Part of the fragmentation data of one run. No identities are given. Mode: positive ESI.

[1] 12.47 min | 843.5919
433.0915, 1.000
825.4906, 0.403
824.5287, 0.293
826.5599, 0.290
451.1227, 0.277
762.2552, 0.234
561.2134, 0.197
841.4605, 0.187
683.3777, 0.153
587.3886, 0.147
641.3868, 0.146
823.6430, 0.139
807.5245, 0.133
797.2765, 0.125
600.3605, 0.120
420.9515, 0.119
669.2639, 0.118
689.3033, 0.118
645.2679, 0.117
827.6320, 0.117
410.9630, 0.115
433.9376, 0.115

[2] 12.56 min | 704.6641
349.9802, 1.000
577.2294, 0.985
477.0659, 0.256
578.2206, 0.224
232.0363, 0.205
350.9881, 0.199
368.0575, 0.097
637.3954, 0.096
591.2289, 0.070
660.4417, 0.067
495.1658, 0.050
352.0704, 0.050
250.0356, 0.046

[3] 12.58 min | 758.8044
741.5386, 1.000
740.4417, 0.985
739.5359, 0.929
698.3105, 0.582
613.3796, 0.510
756.8467, 0.499
689.3900, 0.483
741.1961, 0.421
376.0207, 0.409
724.5840, 0.362
665.3311, 0.359
390.1601, 0.347
421.9905, 0.334
671.3301, 0.328
721.4844, 0.322
481.3049, 0.312
461.9621, 0.309
715.3621, 0.308
479.0074, 0.306
465.1205, 0.303
728.5856, 0.295
711.4303, 0.293

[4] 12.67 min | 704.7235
577.2303, 1.000
350.0089, 0.993
477.1120, 0.300
578.2081, 0.272
350.9843, 0.209
232.0210, 0.171
368.0389, 0.128
478.1070, 0.057
495.1349, 0.049
249.9814, 0.048

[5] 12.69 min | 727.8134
682.3488, 1.000
683.2874, 0.401
210.0524, 0.198
555.2484, 0.070
455.1464, 0.052
228.0250, 0.050
684.2966, 0.045
211.0681, 0.041

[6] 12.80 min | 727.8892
682.3209, 1.000
683.3442, 0.312
209.9774, 0.153
228.0233, 0.076
684.2961, 0.056
654.3044, 0.049
710.4792, 0.044
455.0601, 0.043
683.0261, 0.041

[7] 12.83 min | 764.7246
682.3184, 1.000
683.3306, 0.584
746.4146, 0.119
684.1884, 0.090
512.1664, 0.076
747.6151, 0.070
745.5129, 0.066
681.6722, 0.065
584.3064, 0.053
602.4091, 0.049
748.4713, 0.042

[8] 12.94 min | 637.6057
339.0757, 1.000
571.2345, 0.893
620.5103, 0.893
553.1318, 0.696
619.1962, 0.552
621.2307, 0.530
337.1296, 0.519
619.7065, 0.496
601.3344, 0.479
591.3016, 0.476
478.9914, 0.462
301.0583, 0.433
436.0093, 0.409
283.0815, 0.404
592.3101, 0.397
205.9904, 0.390
212.0534, 0.370
431.1627, 0.346
619.4009, 0.331
554.9653, 0.322
395.1155, 0.320
579.5888, 0.319

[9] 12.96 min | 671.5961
375.0916, 1.000
611.3300, 0.972
652.3028, 0.845
319.1301, 0.580
654.2787, 0.494
568.2129, 0.483
653.3079, 0.462
612.4128, 0.403
318.0793, 0.368
374.0203, 0.352
373.0126, 0.327
655.3794, 0.309
669.4798, 0.306
654.5458, 0.294
302.1991, 0.289
317.0844, 0.279
560.2593, 0.268
559.2965, 0.239
603.2820, 0.231
479.0519, 0.212
591.3035, 0.209
451.3975, 0.204

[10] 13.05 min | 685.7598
666.6480, 1.000
668.5506, 0.993
667.6357, 0.326
669.5175, 0.181
650.4853, 0.174
211.9687, 0.107
329.0218, 0.088
597.3558, 0.084
650.6755, 0.080
349.0568, 0.079
667.2363, 0.074
246.9905, 0.074
429.0536, 0.069
505.1468, 0.069
642.5222, 0.067
638.4286, 0.066
559.2671, 0.066
605.0533, 0.066
326.1782, 0.063
405.9611, 0.057
629.4660, 0.057
649.5421, 0.056

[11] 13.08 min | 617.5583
598.3033, 1.000
601.4841, 0.751
602.1155, 0.717
483.0845, 0.446
552.0942, 0.445
419.0528, 0.436
503.2423, 0.427
289.7719, 0.422
581.4230, 0.414
309.2719, 0.353
522.9346, 0.336
489.1418, 0.307
581.0038, 0.286
267.9814, 0.272
536.0309, 0.270
461.3029, 0.270
264.1783, 0.267
319.0157, 0.264
336.1150, 0.260
325.2094, 0.252
284.0151, 0.246
339.1463, 0.245

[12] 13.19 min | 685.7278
666.6146, 1.000
668.5359, 0.632
667.6159, 0.382
669.6611, 0.183
669.3531, 0.183
668.6926, 0.133
648.5065, 0.098
650.5402, 0.083
649.4568, 0.072
604.1991, 0.070
651.4172, 0.061
481.1608, 0.060
459.1140, 0.059
274.9399, 0.056
640.3703, 0.056
410.0859, 0.055
377.2043, 0.053
641.3788, 0.052
597.2902, 0.046
319.0227, 0.046
557.1890, 0.042
351.1299, 0.042

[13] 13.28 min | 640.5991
283.1048, 1.000
284.1324, 0.257
624.2103, 0.220
621.4630, 0.208
311.2948, 0.170
399.0270, 0.166
404.0531, 0.148
558.1470, 0.137
622.4594, 0.132
280.1036, 0.113
437.2418, 0.111
559.1379, 0.109
504.0218, 0.109
344.1468, 0.107
623.3911, 0.104
418.0529, 0.101
313.2126, 0.099
230.8343, 0.099
468.2024, 0.099
611.4285, 0.098
623.6196, 0.093
494.2145, 0.091

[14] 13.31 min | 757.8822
738.4575, 1.000
739.4662, 0.997
741.4810, 0.822
672.3538, 0.791
318.0032, 0.775
519.1620, 0.674
477.0840, 0.646
480.1156, 0.612
740.4597, 0.582
500.0845, 0.580
462.0816, 0.569
677.3683, 0.547
674.3681, 0.544
439.2407, 0.531
644.3537, 0.529
711.2451, 0.529
693.8972, 0.512
671.5557, 0.488
711.4779, 0.466
688.3848, 0.458
641.3031, 0.450
395.0844, 0.431

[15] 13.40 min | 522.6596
270.2018, 1.000
298.2052, 0.820
271.2259, 0.302
299.1456, 0.146
268.2901, 0.066
296.2032, 0.055
299.3510, 0.054
486.0844, 0.047

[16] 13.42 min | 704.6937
685.3506, 1.000
684.4940, 0.674
686.4837, 0.648
423.1116, 0.644
687.4589, 0.589
404.1319, 0.515
702.4839, 0.477
367.1050, 0.466
531.1405, 0.403
447.0365, 0.368
424.1364, 0.364
523.1835, 0.361
530.1997, 0.324
405.4665, 0.319
658.3956, 0.269
351.2429, 0.257
647.4166, 0.257
559.2210, 0.251
617.3075, 0.248
408.1523, 0.247
404.4037, 0.246
643.3115, 0.243

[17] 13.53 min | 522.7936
298.1625, 1.000
270.1850, 0.205
271.1720, 0.185
476.0572, 0.182
299.8652, 0.140
299.1594, 0.099
399.9909, 0.089
506.2713, 0.083
507.0218, 0.076
478.2736, 0.072
461.1474, 0.070
479.0526, 0.069
434.1475, 0.066
479.3100, 0.059
217.0845, 0.059
451.2410, 0.049
184.8024, 0.047
512.6808, 0.047
257.1777, 0.046

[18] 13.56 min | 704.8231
474.7736, 1.000
531.2044, 0.854
624.3879, 0.831
660.3475, 0.820
449.0772, 0.774
621.2352, 0.706
518.2219, 0.691
685.4636, 0.683
687.3555, 0.673
622.7455, 0.657
533.1941, 0.614
641.1791, 0.600
364.0529, 0.593
494.0843, 0.579
425.9909, 0.578
623.2062, 0.574
534.2900, 0.572
388.1380, 0.565
669.4908, 0.550
643.3367, 0.549
452.9593, 0.542
665.5197, 0.539

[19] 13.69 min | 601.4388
461.0888, 1.000
312.0880, 0.870
521.1470, 0.544
371.0493, 0.506
583.2167, 0.471
381.3679, 0.469
584.4231, 0.464
552.1478, 0.458
585.0896, 0.429
414.9281, 0.382
330.0217, 0.352
447.4281, 0.331
575.3968, 0.330
496.1160, 0.314
515.2099, 0.310
543.2716, 0.284
313.0331, 0.249
326.0847, 0.239
545.1779, 0.221
299.2713, 0.214
368.2091, 0.208
537.1155, 0.207

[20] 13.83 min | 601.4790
599.4156, 1.000
497.3109, 0.962
543.3596, 0.835
285.9595, 0.798
425.0766, 0.670
571.2573, 0.586
583.1046, 0.586
585.0222, 0.555
582.3721, 0.498
584.1779, 0.495
542.3033, 0.471
541.3672, 0.468
520.2721, 0.452
519.1416, 0.414
475.0302, 0.409
446.2116, 0.376
274.0838, 0.363
189.9279, 0.343
599.1968, 0.340
372.9302, 0.340
212.8340, 0.333
442.3320, 0.327

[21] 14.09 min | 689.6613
673.3303, 1.000
654.2129, 0.858
631.5531, 0.791
607.2261, 0.747
671.3987, 0.745
404.9932, 0.670
606.1561, 0.595
672.3658, 0.542
471.1185, 0.539
588.2909, 0.513
670.0544, 0.496
670.4161, 0.494
627.3654, 0.490
517.0853, 0.476
608.2147, 0.469
652.2643, 0.466
653.5254, 0.459
604.2267, 0.453
608.8762, 0.450
563.2894, 0.446
642.3040, 0.445
519.2734, 0.403

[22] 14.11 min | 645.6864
333.0735, 1.000
565.2477, 0.537
628.4145, 0.491
626.3195, 0.447
198.8527, 0.385
589.4593, 0.359
540.2720, 0.326
410.8051, 0.325
489.2924, 0.302
335.0309, 0.285
586.5101, 0.281
311.1239, 0.269
563.2534, 0.267
308.8070, 0.265
565.0247, 0.263
486.2617, 0.247
564.2194, 0.244
613.1786, 0.241
350.8658, 0.240
331.0873, 0.239
371.9907, 0.236
416.8968, 0.208

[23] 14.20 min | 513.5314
326.9893, 1.000
495.2050, 0.560
176.9281, 0.548
228.0218, 0.529
240.0844, 0.526
384.3033, 0.515
477.2093, 0.435
438.3039, 0.395
422.2406, 0.351
280.9908, 0.326
343.2719, 0.318
244.0847, 0.314
508.1784, 0.299
195.9597, 0.299
305.0528, 0.270
469.1415, 0.261
382.2088, 0.259
423.1154, 0.256
495.3405, 0.221
228.8847, 0.213
282.9592, 0.211
227.1157, 0.203

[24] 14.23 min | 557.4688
539.1482, 1.000
370.2721, 0.657
483.0812, 0.525
502.0532, 0.516
539.3303, 0.511
538.2332, 0.489
541.2406, 0.483
370.9579, 0.450
274.1156, 0.427
455.1469, 0.405
388.9592, 0.381
398.0915, 0.380
445.2077, 0.375
478.3033, 0.374
364.1472, 0.322
526.2720, 0.286
270.2215, 0.279
299.0820, 0.279
540.2717, 0.278
432.1155, 0.268
500.1778, 0.266
475.3342, 0.254

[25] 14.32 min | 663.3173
607.3303, 1.000
661.4249, 0.999
551.2470, 0.777
489.2151, 0.647
552.1686, 0.500
404.9949, 0.445
643.3653, 0.331
495.0808, 0.327
575.2460, 0.302
608.3594, 0.296
348.9874, 0.231
645.2327, 0.214
407.0983, 0.201
617.1802, 0.194
629.5113, 0.189
549.2020, 0.182
581.2767, 0.167
550.1193, 0.166
449.0043, 0.163
647.5864, 0.154
490.1196, 0.154
336.0116, 0.146

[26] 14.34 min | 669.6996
333.0624, 1.000
465.0648, 0.701
389.0168, 0.385
651.4163, 0.169
333.9861, 0.164
391.0461, 0.110
335.0636, 0.105
466.0726, 0.103
623.3173, 0.099
464.0380, 0.094
531.1456, 0.087
390.0421, 0.085
650.5718, 0.071
331.0556, 0.070
445.0767, 0.066
652.2281, 0.063
624.3144, 0.061
633.3336, 0.061
411.0218, 0.059
570.4324, 0.058
553.5167, 0.055
519.0533, 0.054

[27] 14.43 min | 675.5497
418.9805, 1.000
388.9472, 0.928
541.1808, 0.886
335.0595, 0.653
673.4290, 0.614
563.2289, 0.606
657.4077, 0.478
391.0822, 0.380
655.4791, 0.283
561.3295, 0.258
593.2138, 0.209
501.1557, 0.195
564.2144, 0.194
591.1566, 0.179
488.2126, 0.173
659.3272, 0.160
658.3633, 0.157
225.0659, 0.154
565.2150, 0.145
389.9311, 0.144
335.9807, 0.140
559.2906, 0.137

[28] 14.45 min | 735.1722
653.2931, 1.000
501.1964, 0.669
519.1663, 0.532
654.2280, 0.472
502.1829, 0.280
385.1066, 0.211
520.2501, 0.170
731.4860, 0.161
733.4668, 0.155
730.4656, 0.116
732.4679, 0.116
655.2945, 0.115
652.7113, 0.082
729.4664, 0.080
495.1094, 0.063
503.1850, 0.062
517.2094, 0.059
533.1039, 0.045
518.1108, 0.042

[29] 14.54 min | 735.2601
495.0957, 1.000
654.2247, 0.532
733.3927, 0.407
496.1365, 0.291
715.3445, 0.185
433.1189, 0.157
359.0655, 0.150
455.0058, 0.144
519.1499, 0.136
719.4150, 0.123
501.6792, 0.108
478.1083, 0.107
667.4575, 0.104
541.1785, 0.103
678.4478, 0.103
671.3928, 0.102
480.1780, 0.099
536.2096, 0.095
633.3043, 0.093
689.5019, 0.093
580.2961, 0.091
674.3975, 0.090

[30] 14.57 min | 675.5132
673.4945, 1.000
656.5787, 0.115
391.0228, 0.079
335.0652, 0.069
336.0439, 0.067
655.4846, 0.066
545.2085, 0.065
392.0200, 0.055
419.8344, 0.053
424.1291, 0.053
563.0647, 0.051
657.3030, 0.048
377.0996, 0.048
592.3030, 0.042
562.2405, 0.042
505.2406, 0.040

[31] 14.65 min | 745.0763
663.3688, 1.000
664.3719, 0.530
607.2495, 0.148
665.4114, 0.134
608.2537, 0.057
675.3971, 0.045

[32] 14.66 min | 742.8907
663.3411, 1.000
664.3548, 0.195
607.3376, 0.131
608.3232, 0.047

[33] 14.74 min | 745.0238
663.3747, 1.000
664.3305, 0.625
607.2971, 0.155
665.3188, 0.107
608.3376, 0.103

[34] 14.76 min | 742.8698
663.3649, 1.000
664.3469, 0.334
607.2781, 0.106
608.2333, 0.073

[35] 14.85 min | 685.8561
371.0075, 1.000
640.3171, 0.856
683.4550, 0.771
501.2847, 0.638
522.3658, 0.480
599.3105, 0.478
640.0534, 0.453
489.2281, 0.437
648.3655, 0.408
616.3457, 0.407
645.1170, 0.406
658.4305, 0.364
450.1156, 0.351
642.1470, 0.344
617.4683, 0.331
616.4919, 0.329
587.1781, 0.327
451.1494, 0.319
407.9282, 0.315
641.2161, 0.304
457.1465, 0.290
428.9310, 0.287

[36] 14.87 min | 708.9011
663.3743, 1.000
664.3247, 0.408
607.3486, 0.291
608.3285, 0.141
639.4510, 0.113
665.3868, 0.048
640.4427, 0.047
609.3099, 0.044

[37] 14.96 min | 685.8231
571.2560, 1.000
371.0844, 0.840
667.3343, 0.834
668.5078, 0.718
652.6795, 0.676
684.3054, 0.615
220.7723, 0.604
516.3030, 0.591
428.9907, 0.574
218.1153, 0.563
547.3340, 0.559
603.1578, 0.544
544.2410, 0.541
450.2718, 0.500
661.6155, 0.473
616.3059, 0.472
445.9280, 0.469
616.5660, 0.468
208.9911, 0.466
531.2316, 0.462
389.0557, 0.458
623.3665, 0.455

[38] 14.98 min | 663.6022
607.2473, 1.000
551.2152, 0.731
552.2351, 0.387
608.2916, 0.337
495.0698, 0.203
496.0990, 0.171
553.2390, 0.081
335.9348, 0.069
549.1935, 0.057
609.2617, 0.054
594.3350, 0.042

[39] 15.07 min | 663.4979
551.1967, 1.000
607.2422, 0.988
608.3017, 0.381
552.1525, 0.336
495.1096, 0.250
496.1013, 0.195
661.3374, 0.120
336.0099, 0.067
549.1657, 0.066
349.0755, 0.064
629.3614, 0.054
449.0800, 0.051
507.2137, 0.045
395.0842, 0.043
597.2140, 0.043
497.0878, 0.040

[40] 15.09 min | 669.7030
650.6027, 1.000
651.6791, 0.617
333.0259, 0.261
389.0368, 0.223
652.3917, 0.197
557.2524, 0.178
653.5293, 0.155
651.3014, 0.152
587.4741, 0.137
418.8603, 0.133
470.1927, 0.119
595.5088, 0.111
412.9906, 0.109
623.2410, 0.109
465.0634, 0.102
469.0532, 0.100
623.4311, 0.098
608.3211, 0.095
636.4295, 0.092
368.3967, 0.082
465.9598, 0.080
213.8969, 0.076

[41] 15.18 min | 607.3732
589.3285, 1.000
521.1925, 0.825
522.2019, 0.388
590.3546, 0.322
433.1095, 0.195
434.1041, 0.071
493.2280, 0.059
591.2186, 0.051
324.1165, 0.051
539.1868, 0.044

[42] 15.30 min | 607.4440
589.3135, 1.000
521.1991, 0.811
522.2446, 0.326
590.2637, 0.296
353.1468, 0.141
605.3637, 0.118
543.3937, 0.092
588.3473, 0.087
572.2540, 0.087
495.0703, 0.079
408.9905, 0.071
278.7719, 0.069
541.8967, 0.068
541.3340, 0.067
373.9280, 0.066
589.7572, 0.065
432.9270, 0.062
297.9906, 0.060
505.2446, 0.059
297.2242, 0.055
419.1787, 0.055
545.1783, 0.051

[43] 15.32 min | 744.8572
663.3563, 1.000
664.3954, 0.480
607.2958, 0.133
665.3334, 0.126
742.4921, 0.095
608.2921, 0.048

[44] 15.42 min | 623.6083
604.4572, 1.000
519.3113, 0.971
438.0219, 0.920
329.0858, 0.912
494.1165, 0.897
445.1299, 0.780
383.1781, 0.736
565.4594, 0.700
579.2476, 0.695
333.0534, 0.603
313.1157, 0.601
191.8652, 0.593
436.0842, 0.579
605.2095, 0.515
412.0530, 0.513
381.0843, 0.488
228.2407, 0.487
378.3971, 0.474
563.1470, 0.443
575.4285, 0.434
525.0219, 0.430
580.1879, 0.428

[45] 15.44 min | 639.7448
457.1328, 1.000
592.3361, 0.713
621.1664, 0.466
595.3929, 0.433
303.1070, 0.394
408.9285, 0.366
622.5475, 0.347
359.0163, 0.343
623.4971, 0.334
357.1848, 0.313
620.7280, 0.298
426.8373, 0.287
567.3376, 0.265
356.9282, 0.256
583.3971, 0.251
572.1256, 0.246
360.0972, 0.245
434.9594, 0.234
230.1156, 0.225
497.2198, 0.222
553.0862, 0.213
489.0537, 0.211

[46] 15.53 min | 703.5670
701.4103, 1.000
621.4415, 0.750
503.1077, 0.546
657.3683, 0.501
354.8656, 0.484
388.9597, 0.406
618.2720, 0.375
620.3386, 0.364
684.3037, 0.342
589.3965, 0.297
419.9281, 0.285
672.5210, 0.272
591.1324, 0.271
667.3978, 0.264
478.8341, 0.260
611.4592, 0.251
523.1802, 0.241
633.3036, 0.239
577.2719, 0.227
418.9283, 0.224
449.0370, 0.208
668.3353, 0.208

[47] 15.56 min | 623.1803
621.4402, 1.000
553.1403, 0.297
605.2958, 0.240
513.1910, 0.202
395.0107, 0.177
604.2716, 0.153
349.0244, 0.145
603.3030, 0.110
424.8969, 0.092
384.9165, 0.089
525.3971, 0.084
554.2394, 0.081
314.9908, 0.072
341.9281, 0.071
579.0219, 0.071
552.4343, 0.069
606.6997, 0.065
556.2394, 0.065
575.3035, 0.060
340.2507, 0.057
539.2026, 0.054
461.1782, 0.051

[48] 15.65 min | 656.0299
638.5326, 1.000
319.0423, 0.899
375.0303, 0.752
639.7473, 0.182
639.4355, 0.173
620.5119, 0.158
320.1599, 0.115
373.2125, 0.093
282.1607, 0.078
575.4703, 0.074
591.3102, 0.072
602.4609, 0.067
571.1468, 0.067
321.0673, 0.067
602.0533, 0.063
587.2094, 0.062
573.1820, 0.058
209.0218, 0.053
547.2719, 0.053
344.0734, 0.052
640.3472, 0.048
556.4909, 0.048

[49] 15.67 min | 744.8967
664.3098, 1.000
663.3611, 0.679
665.3542, 0.292
432.0171, 0.145
608.2616, 0.134
666.3251, 0.123
465.1922, 0.121
726.2766, 0.103
676.3044, 0.098
276.8352, 0.095
607.2727, 0.088
661.3854, 0.084
727.4761, 0.077
307.9328, 0.076
463.0575, 0.073
466.0128, 0.070
682.3656, 0.063
664.6661, 0.061
728.3480, 0.061
582.4600, 0.055
729.3098, 0.053
568.7094, 0.052

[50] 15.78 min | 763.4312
681.3909, 1.000
682.3007, 0.428
683.3603, 0.101
681.8572, 0.060
682.4677, 0.055

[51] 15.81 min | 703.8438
569.2453, 1.000
418.9754, 0.537
570.2136, 0.210
262.9579, 0.156
419.9464, 0.125
264.0069, 0.079
621.2123, 0.070
701.4366, 0.066
541.3297, 0.065
448.9593, 0.062
645.4238, 0.062
685.3390, 0.062
635.1575, 0.060
622.1733, 0.060
284.8843, 0.052
351.0081, 0.051
228.8663, 0.046
702.1250, 0.041

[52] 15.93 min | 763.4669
683.3810, 1.000
682.1813, 0.945
453.1781, 0.689
496.1472, 0.663
532.0891, 0.636
732.7720, 0.491
394.9726, 0.484
635.0735, 0.477
745.3662, 0.476
682.6822, 0.351
645.4919, 0.348
498.3021, 0.334
664.3966, 0.334
681.3936, 0.322
559.3745, 0.307
744.4884, 0.302
683.5671, 0.298
718.3653, 0.254
649.3972, 0.247
249.0530, 0.219
633.3668, 0.200
681.7307, 0.196

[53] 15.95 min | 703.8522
569.2889, 1.000
684.1341, 0.944
541.1157, 0.760
535.1053, 0.649
545.2407, 0.457
685.5314, 0.443
531.2405, 0.411
280.9934, 0.341
421.0218, 0.314
484.4807, 0.314
310.9687, 0.312
643.3656, 0.299
283.1466, 0.294
614.5530, 0.285
503.1484, 0.274
493.2415, 0.265
419.0565, 0.256
499.2453, 0.248
534.6469, 0.243
349.8967, 0.232
621.3040, 0.227
352.9597, 0.223

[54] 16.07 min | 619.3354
617.3755, 1.000
457.1743, 0.769
238.8978, 0.318
458.1252, 0.311
436.9954, 0.308
406.3672, 0.271
283.0533, 0.204
537.5221, 0.197
563.3032, 0.136
417.2402, 0.128
574.3657, 0.126
599.3344, 0.108
602.5822, 0.107
332.1157, 0.077
218.9281, 0.075
329.0848, 0.061
602.3679, 0.059
575.3330, 0.056
529.2091, 0.055
485.1781, 0.051
438.0524, 0.046

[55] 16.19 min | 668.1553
587.3583, 1.000
586.3257, 0.548
588.2774, 0.152

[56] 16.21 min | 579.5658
226.8356, 1.000
377.0846, 0.233
550.5155, 0.188
496.0529, 0.184
326.8657, 0.136
315.0846, 0.121
196.9285, 0.114
308.0536, 0.107
502.2719, 0.107
532.9915, 0.103
501.1465, 0.102
399.3197, 0.100
346.9906, 0.078
409.0214, 0.078
435.1471, 0.077
496.3467, 0.075
521.3101, 0.075
323.0843, 0.063
506.3338, 0.063
543.2404, 0.059
497.9910, 0.058
577.5211, 0.057

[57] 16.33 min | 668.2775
587.3316, 1.000
586.3882, 0.334
588.3118, 0.320
623.3342, 0.304
650.2096, 0.181
666.3436, 0.126
391.0217, 0.106
392.8967, 0.104
535.1158, 0.101
506.1154, 0.098
292.1157, 0.089
649.5024, 0.077
513.2096, 0.076
624.2267, 0.068
651.5530, 0.063
610.3976, 0.062
313.9026, 0.056
557.2170, 0.055
597.2406, 0.054
586.1125, 0.041
474.2090, 0.041

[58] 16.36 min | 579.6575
534.2126, 1.000
227.7716, 0.383
382.0453, 0.317
200.0263, 0.306
411.1179, 0.305
498.3973, 0.298
443.2104, 0.254
211.9587, 0.250
446.1468, 0.246
457.2406, 0.243
542.2405, 0.235
382.4015, 0.234
189.0845, 0.233
294.2718, 0.218
369.4016, 0.210
254.2408, 0.208
538.7405, 0.200
281.0737, 0.198
369.1142, 0.186
226.8652, 0.161
452.3026, 0.151
561.2738, 0.139

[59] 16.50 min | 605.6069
476.2717, 1.000
522.8033, 0.719
212.8034, 0.630
360.0891, 0.624
551.0840, 0.585
483.1781, 0.561
447.0529, 0.560
292.9279, 0.528
550.3032, 0.487
394.1467, 0.477
369.0666, 0.473
358.9283, 0.443
495.1591, 0.437
531.0842, 0.420
329.2090, 0.408
588.3345, 0.384
297.0533, 0.371
560.2098, 0.361
226.8647, 0.354
523.9279, 0.341
524.1208, 0.321
265.0844, 0.319

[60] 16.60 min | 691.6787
571.3457, 1.000
572.2960, 0.251
673.4283, 0.128
573.2173, 0.115
238.8805, 0.068
612.4025, 0.063
563.1738, 0.062
414.9908, 0.059
476.2111, 0.052
540.8033, 0.052
361.9905, 0.051
411.4533, 0.045
574.3967, 0.044
363.9913, 0.044
611.3967, 0.040

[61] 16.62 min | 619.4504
601.4620, 1.000
573.2637, 1.000
617.2971, 0.731
600.5488, 0.562
503.2093, 0.476
505.1782, 0.404
255.1467, 0.377
603.2091, 0.368
599.6481, 0.329
421.2093, 0.327
539.3668, 0.309
492.0847, 0.290
553.0844, 0.290
517.1154, 0.284
538.9280, 0.270
602.3661, 0.250
583.2717, 0.250
281.8972, 0.247
521.1151, 0.242
537.1506, 0.217
537.9904, 0.191
550.2739, 0.170

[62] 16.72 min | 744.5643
664.3670, 1.000
463.0406, 0.214
663.5016, 0.183
608.3398, 0.173
433.1034, 0.170
665.4599, 0.155
431.0892, 0.142
727.4399, 0.134
601.1783, 0.125
664.9003, 0.116
461.0169, 0.113
663.2711, 0.102
321.1157, 0.101
620.2718, 0.100
447.0251, 0.098
288.9907, 0.089
632.2099, 0.083
491.1166, 0.081
575.2109, 0.079
707.4283, 0.071
335.0827, 0.071
728.3986, 0.069

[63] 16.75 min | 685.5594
669.5257, 1.000
641.2925, 0.876
640.2132, 0.865
657.5846, 0.816
617.6779, 0.597
429.9755, 0.512
403.8967, 0.507
642.1472, 0.455
465.2406, 0.446
481.3034, 0.440
527.2441, 0.423
513.1909, 0.419
605.3032, 0.381
603.3928, 0.344
595.8972, 0.344
665.6155, 0.292
405.1163, 0.280
683.4709, 0.280
602.0223, 0.265
429.0855, 0.261
510.9908, 0.259
630.4596, 0.251

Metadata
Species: Fungi
Acquired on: amaZon X
Preparation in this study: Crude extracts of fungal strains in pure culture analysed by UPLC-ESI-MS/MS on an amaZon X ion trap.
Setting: root endosphere isolate
Method: UPLC-ESI-MS/MS, amaZon X
Material: crude extract of pure fungal culture
Title: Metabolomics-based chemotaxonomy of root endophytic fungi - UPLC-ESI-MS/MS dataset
